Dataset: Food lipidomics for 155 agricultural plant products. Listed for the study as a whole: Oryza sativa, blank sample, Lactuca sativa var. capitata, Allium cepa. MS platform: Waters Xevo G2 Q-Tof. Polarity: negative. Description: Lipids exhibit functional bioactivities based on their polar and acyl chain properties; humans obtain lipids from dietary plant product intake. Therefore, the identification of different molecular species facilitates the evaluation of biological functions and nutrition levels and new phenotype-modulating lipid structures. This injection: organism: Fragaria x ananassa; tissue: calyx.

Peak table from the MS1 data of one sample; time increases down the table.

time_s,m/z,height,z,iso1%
361,134.893,2.5e2,-,-
361,322.712,2.5e2,-,-
361,320.716,1.8e2,-,-
361,106.042,3.2e2,-,-
361,781.590,2.3e2,-,-
361,136.050,1.6e2,-,-
361,1091.742,1.0e2,-,-
362,544.483,5.7e2,-,-
362,1112.722,2.3e2,-,-
362,553.460,2.0e2,-,-
362,1439.901,7.0e2,1,120
362,438.439,4.7e2,-,-
362,1441.922,3.7e2,-,-
362,801.589,1.7e2,-,-
362,693.445,5.4e2,-,-
362,219.845,2.4e2,-,-
362,838.630,2.3e2,-,-
362,700.495,1.6e2,-,-
362,533.495,1.4e2,-,-
363,517.459,5.0e2,-,-
363,763.603,2.3e2,-,-
363,199.802,3.7e2,-,-
363,747.616,2.5e2,-,-
364,595.441,1.8e2,-,-
364,191.019,1.7e2,-,-
365,622.461,6.5e2,-,-
365,142.880,5.7e2,-,-
365,671.470,3.6e2,-,-
366,195.808,6.6e2,-,-
367,627.450,2.6e2,-,-
367,644.509,2.3e2,-,-
367,499.417,3.2e2,-,-
369,695.468,4.2e2,-,-
369,1072.737,2.0e2,-,-
369,115.003,1.2e2,-,-
370,695.439,4.2e2,-,-
371,708.647,1.6e2,-,-
371,111.007,1.2e2,-,-
371,851.642,6.1e2,-,-
371,1003.736,5.5e2,1,98
